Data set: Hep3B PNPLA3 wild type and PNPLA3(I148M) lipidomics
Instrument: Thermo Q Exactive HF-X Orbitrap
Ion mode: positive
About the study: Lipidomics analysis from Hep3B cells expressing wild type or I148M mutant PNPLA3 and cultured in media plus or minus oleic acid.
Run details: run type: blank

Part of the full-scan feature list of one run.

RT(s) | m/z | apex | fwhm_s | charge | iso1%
772 | 878.1604 | 1.9e5 | 13 | - | -
772 | 302.7931 | 1.6e5 | 4 | - | -
772 | 371.1009 | 1.4e5 | 7 | - | -
773 | 1041.9281 | 7.3e5 | 7 | - | -
773 | 1056.9677 | 7.1e5 | 6 | 1 | 64
773 | 515.4124 | 6.4e5 | 14 | - | -
773 | 965.8648 | 5.4e5 | 7 | 1 | 77
773 | 1114.0275 | 4.0e5 | 7 | - | -
773 | 734.5683 | 3.0e5 | 5 | - | -
773 | 762.5911 | 2.4e5 | 14 | - | -
773 | 251.2002 | 2.3e5 | 6 | - | -
773 | 403.2325 | 2.2e5 | 44 | - | -
773 | 640.5858 | 1.8e5 | 59 | - | -
773 | 1014.9167 | 4.7e5 | 7 | 1 | 81
773 | 1082.9788 | 3.0e5 | 6 | - | -
773 | 220.9344 | 1.9e5 | 11 | - | -
773 | 283.2626 | 1.8e5 | 9 | - | -
773 | 500.3789 | 1.7e5 | 6 | - | -
773 | 699.6377 | 1.6e5 | 18 | - | -
773 | 226.1801 | 1.6e5 | 40 | - | -
773 | 246.2155 | 1.5e5 | 3 | - | -
773 | 572.4634 | 1.5e5 | 19 | - | -
774 | 1083.9808 | 3.4e5 | 6 | - | -
774 | 744.5531 | 3.4e5 | 9 | - | -
774 | 974.9155 | 2.6e5 | 5 | - | -
774 | 520.3327 | 2.1e5 | 42 | - | -
774 | 607.3909 | 2.1e5 | 13 | 1 | 55
774 | 245.9646 | 1.9e5 | 4 | - | -
774 | 506.0375 | 1.9e5 | 5 | - | -
774 | 469.3927 | 1.9e5 | 38 | - | -
774 | 975.9056 | 1.9e5 | 5 | - | -
774 | 718.5334 | 1.6e5 | 19 | - | -
774 | 355.2823 | 1.6e5 | 35 | - | -
774 | 385.3294 | 1.4e5 | 37 | - | -
775 | 1003.8420 | 3.0e5 | 4 | - | -
775 | 992.9559 | 2.3e5 | 6 | - | -
775 | 279.0932 | 2.0e5 | 44 | - | -
775 | 314.2686 | 1.7e5 | 24 | - | -
775 | 616.4627 | 1.6e5 | 20 | - | -
776 | 998.8863 | 6.4e5 | 7 | 1 | 54
776 | 924.2688 | 4.6e5 | 12 | - | -
776 | 380.3365 | 3.0e5 | 26 | - | -
776 | 1161.3446 | 2.0e5 | 8 | - | -
776 | 286.8267 | 1.5e5 | 5 | - | -
776 | 651.5309 | 1.5e5 | 22 | - | -
777 | 1388.1920 | 5.0e5 | 19 | - | -
777 | 1390.1920 | 3.1e5 | 7 | - | -
777 | 1025.8966 | 2.6e5 | 7 | 1 | 100
778 | 926.2674 | 4.7e5 | 5 | - | -
778 | 1386.1937 | 3.5e5 | 18 | - | -
778 | 961.8890 | 3.4e5 | 6 | - | -
778 | 630.4779 | 1.7e5 | 17 | - | -
779 | 792.1821 | 7.1e5 | 8 | 1 | 70
779 | 925.2701 | 4.5e5 | 9 | - | -
779 | 230.1236 | 3.7e5 | 56 | - | -
779 | 820.5986 | 2.4e5 | 44 | - | -
779 | 318.3001 | 2.2e5 | 69 | - | -
779 | 716.6648 | 1.6e5 | 6 | - | -
779 | 1173.2687 | 1.6e5 | 10 | - | -
780 | 543.5426 | 7.4e5 | 8 | - | -
780 | 786.5997 | 6.6e5 | 15 | 1 | 49
780 | 747.6809 | 2.8e5 | 6 | - | -
780 | 537.7590 | 2.7e5 | 7 | - | -
780 | 226.1589 | 2.4e5 | 56 | - | -
780 | 680.6382 | 1.6e5 | 23 | - | -
781 | 299.3054 | 8.0e5 | 8 | - | -
781 | 595.5877 | 7.0e5 | 6 | - | -
781 | 636.6389 | 5.8e5 | 7 | - | -
781 | 967.3168 | 5.3e5 | 8 | 1 | 80
781 | 568.5771 | 4.8e5 | 8 | - | -
781 | 537.3030 | 3.3e5 | 11 | - | -
781 | 733.5501 | 3.0e5 | 38 | - | -
781 | 652.6328 | 2.9e5 | 5 | - | -
781 | 605.5975 | 2.6e5 | 6 | - | -
781 | 384.3469 | 2.0e5 | 17 | - | -
781 | 386.3413 | 1.8e5 | 26 | - | -
782 | 761.5862 | 6.2e5 | 32 | - | -
782 | 533.9096 | 5.7e5 | 9 | - | -
782 | 541.1971 | 5.7e5 | 9 | - | -
782 | 534.9034 | 2.3e5 | 6 | - | -
782 | 1188.3566 | 6.3e5 | 7 | 1 | 108
782 | 1009.2687 | 4.7e5 | 13 | 1 | 90
782 | 1154.2740 | 4.4e5 | 12 | 1 | 90
782 | 966.3161 | 4.0e5 | 9 | - | -
782 | 768.5530 | 3.3e5 | 12 | - | -
782 | 302.7915 | 2.9e5 | 17 | - | -
782 | 544.5463 | 2.7e5 | 6 | - | -
782 | 415.1267 | 2.5e5 | 15 | - | -
782 | 341.1080 | 2.3e5 | 10 | - | -
782 | 699.6364 | 2.2e5 | 7 | - | -
782 | 487.0139 | 2.1e5 | 30 | - | -
783 | 1147.4765 | 6.1e5 | 8 | - | -
783 | 1111.2875 | 5.3e5 | 8 | - | -
783 | 1162.3393 | 4.1e5 | 5 | - | -
783 | 1158.7691 | 3.2e5 | 4 | 1 | 115
783 | 212.1491 | 2.6e5 | 70 | - | -
783 | 371.1007 | 2.2e5 | 6 | - | -
784 | 214.1951 | 7.1e5 | 18 | - | -
784 | 1387.1936 | 5.2e5 | 20 | - | -
784 | 1137.0361 | 3.9e5 | 5 | - | -
784 | 331.2167 | 3.8e5 | 22 | - | -
784 | 286.8267 | 2.8e5 | 4 | - | -
784 | 308.2792 | 2.0e5 | 22 | - | -
784 | 244.0855 | 2.0e5 | 37 | - | -
784 | 216.1593 | 1.6e5 | 38 | - | -
785 | 1014.9158 | 3.9e5 | 6 | 1 | 69
785 | 1187.3530 | 3.6e5 | 13 | - | -
785 | 605.5437 | 2.5e5 | 21 | - | -
786 | 998.8860 | 6.9e5 | 8 | - | -
786 | 965.8637 | 4.2e5 | 7 | 1 | 87
786 | 1113.0246 | 4.0e5 | 10 | 1 | 98
786 | 1082.9783 | 3.5e5 | 7 | - | -
786 | 727.6701 | 2.3e5 | 7 | - | -
787 | 1041.9276 | 6.7e5 | 7 | - | -
787 | 1056.9667 | 5.2e5 | 6 | 1 | 84
787 | 1025.8962 | 2.8e5 | 9 | - | -
787 | 992.9570 | 2.6e5 | 6 | - | -
787 | 1003.8415 | 2.6e5 | 7 | 1 | 91
788 | 647.5584 | 2.8e5 | 7 | - | -
788 | 790.5546 | 1.9e5 | 7 | - | -
788 | 546.2849 | 1.8e5 | 21 | - | -
788 | 519.4889 | 1.6e5 | 18 | - | -
788 | 583.5748 | 1.5e5 | 10 | - | -
788 | 241.1220 | 1.4e5 | 5 | - | -
789 | 999.8874 | 3.4e5 | 7 | - | -
789 | 403.2324 | 2.2e5 | 22 | - | -
789 | 209.1535 | 1.5e5 | 18 | - | -
789 | 578.5700 | 1.4e5 | 11 | - | -
790 | 961.8900 | 2.7e5 | 9 | - | -
790 | 489.4779 | 1.5e5 | 15 | - | -
790 | 625.5763 | 1.4e5 | 5 | - | -
791 | 234.0971 | 4.7e5 | 95 | - | -
791 | 674.6193 | 2.2e5 | 21 | - | -
791 | 202.1800 | 2.0e5 | 19 | - | -
791 | 737.5097 | 1.9e5 | 18 | - | -
791 | 1022.9715 | 1.8e5 | 4 | - | -
791 | 645.6295 | 1.8e5 | 18 | - | -
792 | 792.1823 | 4.1e5 | 12 | 1 | 76
793 | 962.8936 | 2.1e5 | 6 | - | -
793 | 1203.2198 | 2.1e5 | 15 | - | -
793 | 311.2568 | 1.7e5 | 18 | - | -
793 | 925.2700 | 2.9e5 | 8 | 1 | 72
793 | 745.6971 | 1.8e5 | 18 | - | -
793 | 814.7753 | 1.8e5 | 16 | - | -
793 | 680.5776 | 1.6e5 | 14 | - | -
794 | 400.3207 | 1.7e5 | 16 | - | -
794 | 726.6109 | 1.4e5 | 14 | - | -
795 | 228.1956 | 2.1e5 | 21 | - | -
795 | 694.4954 | 1.9e5 | 17 | 1 | 67
796 | 205.0747 | 2.0e5 | 22 | - | -
796 | 241.1221 | 1.5e5 | 11 | - | -
797 | 708.5102 | 2.8e5 | 17 | - | -
797 | 677.4687 | 2.6e5 | 18 | 1 | 52
797 | 261.1094 | 1.8e5 | 18 | - | -
797 | 710.6944 | 1.5e5 | 9 | - | -
798 | 774.7075 | 2.3e5 | 20 | - | -
798 | 682.4867 | 1.9e5 | 13 | - | -
798 | 244.1906 | 1.9e5 | 18 | - | -
798 | 506.0378 | 1.8e5 | 11 | - | -
798 | 273.1846 | 1.6e5 | 17 | - | -
799 | 1204.2255 | 2.9e5 | 14 | 1 | 91
799 | 679.4311 | 2.0e5 | 13 | - | -
799 | 1056.2159 | 2.0e5 | 8 | 1 | 62
799 | 1084.2163 | 1.9e5 | 7 | - | -
799 | 1448.1589 | 1.8e5 | 17 | 1 | 90
799 | 1082.2178 | 1.7e5 | 8 | - | -
800 | 1054.2112 | 2.5e5 | 7 | - | -
800 | 279.0931 | 1.8e5 | 21 | - | -
800 | 213.0868 | 1.8e5 | 17 | - | -
800 | 286.2373 | 1.6e5 | 18 | - | -
800 | 226.1800 | 1.5e5 | 14 | - | -
800 | 760.6654 | 1.5e5 | 14 | - | -
801 | 647.5581 | 2.0e5 | 8 | - | -
801 | 1053.2024 | 2.0e5 | 7 | - | -
801 | 281.2473 | 1.4e5 | 6 | - | -
802 | 1257.1050 | 2.0e5 | 9 | - | -
802 | 1292.2045 | 2.0e5 | 9 | - | -
802 | 757.6927 | 1.9e5 | 19 | - | -
802 | 531.5246 | 1.8e5 | 8 | - | -
803 | 1265.1906 | 7.8e5 | 8 | 1 | 85
803 | 1263.1875 | 5.2e5 | 8 | 1 | 116
803 | 1293.2035 | 2.6e5 | 9 | 1 | 107
803 | 330.2636 | 2.5e5 | 21 | - | -
803 | 276.1189 | 2.2e5 | 19 | - | -
803 | 1279.2182 | 2.0e5 | 6 | - | -
803 | 285.2422 | 1.9e5 | 20 | - | -
803 | 605.5978 | 1.8e5 | 18 | - | -
803 | 443.3341 | 1.6e5 | 15 | - | -
803 | 590.5711 | 1.6e5 | 6 | - | -
803 | 206.1021 | 1.5e5 | 19 | - | -
804 | 760.6940 | 4.0e5 | 18 | 1 | 56
804 | 343.1725 | 2.8e5 | 22 | - | -
804 | 313.1431 | 2.4e5 | 18 | - | -
804 | 709.5144 | 2.3e5 | 19 | - | -
804 | 550.5386 | 2.0e5 | 20 | - | -
804 | 475.4624 | 1.9e5 | 20 | - | -
804 | 1331.2230 | 1.8e5 | 7 | - | -
804 | 391.2834 | 3.2e5 | 67 | - | -
804 | 356.9090 | 2.2e5 | 22 | - | -
804 | 1258.1056 | 1.9e5 | 10 | 1 | 109
804 | 520.3329 | 1.9e5 | 20 | - | -
804 | 395.3555 | 1.5e5 | 20 | - | -
805 | 747.6640 | 6.0e5 | 21 | - | -
805 | 204.0978 | 4.5e5 | 95 | - | -
805 | 578.5150 | 2.3e5 | 20 | - | -
805 | 596.5256 | 2.3e5 | 8 | - | -
805 | 717.5553 | 2.2e5 | 19 | - | -
805 | 393.2972 | 2.0e5 | 20 | - | -
805 | 1243.1727 | 2.0e5 | 14 | - | -
806 | 591.5652 | 2.9e5 | 16 | - | -
808 | 753.1423 | 7.8e5 | 12 | - | -
808 | 754.1299 | 6.5e5 | 10 | - | -
808 | 273.1670 | 3.1e5 | 33 | - | -
808 | 213.1097 | 2.8e5 | 9 | - | -
809 | 504.1077 | 5.0e5 | 10 | - | -
810 | 766.2150 | 7.0e5 | 9 | - | -
810 | 726.6896 | 5.3e5 | 44 | - | -
810 | 506.5125 | 4.9e5 | 11 | - | -
810 | 415.1269 | 4.7e5 | 10 | - | -
810 | 299.0615 | 2.9e5 | 9 | - | -
811 | 563.1649 | 7.4e5 | 8 | - | -
811 | 727.1630 | 6.1e5 | 6 | 1 | 70
811 | 535.5019 | 5.7e5 | 113 | - | -
811 | 701.5825 | 4.3e5 | 8 | - | -
812 | 742.1949 | 7.1e5 | 7 | - | -
812 | 814.2459 | 4.7e5 | 8 | - | -
812 | 302.7911 | 4.5e5 | 10 | - | -
812 | 425.2144 | 3.7e5 | 35 | - | -
812 | 755.1173 | 3.6e5 | 8 | - | -
813 | 726.1632 | 6.4e5 | 7 | - | -
813 | 475.0935 | 6.3e5 | 9 | - | -
813 | 549.5363 | 6.1e5 | 87 | - | -
813 | 429.0886 | 5.5e5 | 9 | - | -
813 | 415.0361 | 5.1e5 | 9 | - | -
813 | 401.0751 | 4.8e5 | 10 | - | -
813 | 281.0543 | 4.6e5 | 6 | - | -
813 | 276.1192 | 4.3e5 | 7 | - | -
813 | 743.6779 | 3.5e5 | 16 | - | -
814 | 1388.1927 | 7.6e5 | 20 | - | -
814 | 344.2276 | 5.8e5 | 5 | - | -
814 | 234.0972 | 5.7e5 | 31 | - | -
814 | 714.6583 | 4.6e5 | 8 | - | -
814 | 513.4189 | 4.6e5 | 18 | - | -
815 | 1387.1935 | 5.4e5 | 14 | - | -
815 | 1116.2429 | 3.8e5 | 6 | - | -
815 | 595.5234 | 3.4e5 | 30 | - | -
816 | 674.6194 | 2.4e5 | 64 | - | -
817 | 1313.1951 | 2.8e5 | 8 | 1 | 64
817 | 1007.9429 | 2.5e5 | 18 | - | -
817 | 1002.9085 | 2.4e5 | 49 | - | -
818 | 1391.1909 | 2.3e5 | 8 | - | -
818 | 1041.9283 | 1.9e5 | 46 | - | -
819 | 1329.2253 | 7.5e5 | 19 | 1 | 73
819 | 202.1801 | 1.7e5 | 60 | - | -
819 | 228.2322 | 1.5e5 | 11 | - | -
820 | 747.6650 | 5.2e5 | 65 | - | -
820 | 1386.1933 | 3.5e5 | 35 | - | -
820 | 261.1096 | 1.8e5 | 61 | - | -
820 | 272.1550 | 1.4e5 | 18 | - | -
821 | 1030.9312 | 2.3e5 | 62 | - | -
821 | 761.5827 | 2.0e5 | 60 | - | -
822 | 1043.9461 | 1.7e5 | 22 | - | -
823 | 1057.2770 | 2.7e5 | 8 | - | -
824 | 696.6498 | 2.6e5 | 14 | - | -
824 | 425.2871 | 1.6e5 | 58 | - | -
825 | 536.5044 | 1.6e5 | 61 | - | -
827 | 213.1097 | 1.9e5 | 22 | - | -
829 | 624.5024 | 1.4e5 | 51 | - | -
830 | 1012.9101 | 2.5e5 | 6 | - | -
830 | 246.1699 | 1.6e5 | 18 | - | -
830 | 572.4633 | 1.6e5 | 20 | - | -
830 | 619.5964 | 1.5e5 | 16 | - | -
830 | 1074.3027 | 6.5e5 | 10 | 1 | 101
830 | 1204.2277 | 6.5e5 | 10 | 1 | 87
830 | 1203.2205 | 3.9e5 | 9 | - | -
830 | 726.4621 | 1.8e5 | 61 | - | -
830 | 384.2955 | 1.5e5 | 59 | - | -
830 | 1199.1401 | 1.4e5 | 7 | - | -
832 | 214.1998 | 3.1e5 | 7 | - | -
832 | 336.3106 | 2.6e5 | 63 | - | -
832 | 731.6665 | 2.4e5 | 15 | - | -
832 | 1234.2358 | 2.4e5 | 10 | 1 | 80
832 | 758.6769 | 2.4e5 | 51 | - | -
832 | 286.2375 | 2.3e5 | 19 | - | -
832 | 1232.2363 | 2.2e5 | 14 | 1 | 89
832 | 705.6369 | 2.2e5 | 60 | - | -
832 | 1134.2542 | 2.0e5 | 8 | 1 | 68
832 | 232.1808 | 1.7e5 | 59 | - | -
832 | 281.2474 | 1.6e5 | 22 | - | -
832 | 573.5333 | 3.4e5 | 6 | 1 | 51
832 | 1161.1813 | 1.9e5 | 8 | - | -
832 | 610.6241 | 1.5e5 | 17 | - | -
832 | 564.3586 | 1.4e5 | 20 | - | -
833 | 1269.2589 | 2.6e5 | 17 | 1 | 62
833 | 1230.2948 | 1.9e5 | 12 | - | -
833 | 261.0658 | 1.8e5 | 19 | - | -
833 | 226.0120 | 1.6e5 | 61 | - | -
834 | 737.5094 | 1.8e5 | 60 | - | -
834 | 578.5150 | 1.7e5 | 52 | - | -
834 | 206.1023 | 1.5e5 | 21 | - | -
835 | 413.2661 | 2.7e5 | 62 | - | -
835 | 722.5272 | 2.0e5 | 60 | - | -
835 | 775.7110 | 1.7e5 | 20 | - | -
835 | 1159.1835 | 1.6e5 | 7 | - | -
835 | 327.2011 | 1.5e5 | 20 | - | -
836 | 1008.9487 | 1.9e5 | 23 | - | -
837 | 420.3320 | 2.8e5 | 63 | - | -
837 | 1185.3017 | 2.6e5 | 7 | - | -
837 | 457.3497 | 2.0e5 | 21 | - | -
837 | 251.1852 | 1.9e5 | 42 | - | -
837 | 322.2950 | 1.8e5 | 61 | - | -
837 | 531.5249 | 1.6e5 | 45 | - | -
838 | 228.1958 | 2.2e5 | 63 | - | -
838 | 800.6160 | 2.2e5 | 29 | - | -
838 | 728.6732 | 1.5e5 | 50 | - | -
838 | 693.6868 | 1.5e5 | 26 | - | -
838 | 487.0143 | 1.4e5 | 49 | - | -
838 | 216.1959 | 1.4e5 | 13 | - | -
838 | 234.2064 | 1.4e5 | 23 | - | -
839 | 1222.5107 | 4.6e5 | 8 | - | -
839 | 791.5921 | 3.1e5 | 52 | - | -
839 | 1277.4066 | 2.5e5 | 8 | - | -
839 | 212.1433 | 2.2e5 | 17 | - | -
839 | 640.5859 | 2.0e5 | 59 | - | -
839 | 244.0856 | 2.0e5 | 42 | - | -
839 | 680.5778 | 1.7e5 | 52 | - | -
839 | 551.6318 | 1.5e5 | 10 | - | -
839 | 305.5807 | 1.5e5 | 8 | - | -
839 | 864.6252 | 1.5e5 | 42 | - | -
839 | 1241.2765 | 7.2e5 | 6 | 1 | 118
839 | 1187.3063 | 4.9e5 | 5 | 1 | 80
839 | 1229.2990 | 3.5e5 | 7 | - | -
839 | 1186.3098 | 3.1e5 | 11 | - | -
839 | 1209.9446 | 3.0e5 | 9 | - | -
839 | 1233.9217 | 2.9e5 | 10 | 1 | 94
839 | 1234.3605 | 2.4e5 | 5 | 1 | 117
839 | 1210.9288 | 2.2e5 | 9 | - | -
839 | 302.7897 | 1.4e5 | 13 | - | -
840 | 1011.9066 | 7.2e5 | 22 | 1 | 68
840 | 1261.3685 | 4.0e5 | 6 | - | -
840 | 205.0747 | 3.2e5 | 38 | - | -
840 | 1208.9605 | 3.1e5 | 9 | - | -
840 | 1207.9763 | 2.6e5 | 9 | - | -
840 | 1185.3127 | 2.4e5 | 11 | - | -
840 | 1056.9575 | 2.4e5 | 19 | - | -
840 | 212.1492 | 2.3e5 | 62 | - | -
840 | 716.6662 | 1.8e5 | 62 | - | -
840 | 442.3372 | 1.8e5 | 49 | - | -
840 | 305.3313 | 1.7e5 | 10 | - | -
840 | 305.3401 | 1.7e5 | 4 | - | -
840 | 821.6027 | 1.6e5 | 12 | - | -
840 | 237.1848 | 1.6e5 | 45 | - | -
840 | 209.1535 | 1.5e5 | 50 | - | -
840 | 305.0809 | 1.5e5 | 4 | - | -
841 | 231.0933 | 2.4e5 | 61 | - | -
841 | 1332.2224 | 1.6e5 | 8 | - | -
841 | 616.4900 | 1.5e5 | 57 | - | -
841 | 255.1953 | 1.4e5 | 8 | - | -
842 | 562.5750 | 1.4e5 | 13 | - | -
843 | 1084.2882 | 4.7e5 | 10 | 1 | 82
843 | 1041.3357 | 4.1e5 | 10 | 1 | 86
843 | 1083.2874 | 4.0e5 | 11 | - | -
843 | 1040.3351 | 3.8e5 | 10 | - | -
843 | 469.3929 | 1.8e5 | 61 | - | -
843 | 311.2569 | 1.5e5 | 61 | - | -
844 | 1145.2562 | 3.4e5 | 9 | - | -
844 | 814.7756 | 1.7e5 | 40 | - | -
845 | 761.6968 | 2.5e5 | 48 | - | -
845 | 1071.1318 | 1.8e5 | 10 | - | -
845 | 232.1543 | 1.5e5 | 60 | - | -
847 | 1143.2540 | 2.5e5 | 12 | - | -
847 | 731.6669 | 1.8e5 | 7 | - | -
847 | 298.2739 | 1.5e5 | 35 | - | -
848 | 1144.2581 | 3.6e5 | 9 | - | -
848 | 1146.2583 | 2.6e5 | 8 | - | -
849 | 1204.2276 | 4.5e5 | 10 | 1 | 103
849 | 1203.2207 | 3.2e5 | 10 | - | -
849 | 1232.2348 | 2.3e5 | 9 | 1 | 81
849 | 1069.1317 | 2.1e5 | 7 | 1 | 93
849 | 287.0807 | 1.5e5 | 16 | - | -
851 | 663.5802 | 3.1e5 | 7 | 1 | 49
851 | 1252.2275 | 1.7e5 | 22 | - | -
852 | 273.1848 | 1.9e5 | 62 | - | -
852 | 732.6611 | 1.8e5 | 48 | - | -
853 | 213.0868 | 2.0e5 | 60 | - | -
853 | 735.6379 | 1.5e5 | 14 | - | -
853 | 722.5889 | 1.5e5 | 33 | - | -
854 | 621.6289 | 4.3e5 | 8 | 1 | 42
854 | 1074.2873 | 2.0e5 | 8 | 1 | 82
854 | 893.2131 | 1.6e5 | 7 | - | -
854 | 866.2016 | 7.6e5 | 7 | 1 | 60
857 | 1207.2951 | 2.3e5 | 9 | 1 | 99
857 | 1206.2944 | 1.9e5 | 7 | - | -
857 | 1355.2408 | 1.7e5 | 12 | - | -
857 | 1326.2266 | 6.7e5 | 16 | 1 | 120
857 | 1270.2576 | 2.0e5 | 26 | 1 | 65
859 | 1354.2417 | 1.5e5 | 11 | - | -
860 | 318.3001 | 2.2e5 | 60 | - | -
860 | 1356.2406 | 1.4e5 | 13 | - | -
861 | 1329.2255 | 7.7e5 | 18 | - | -
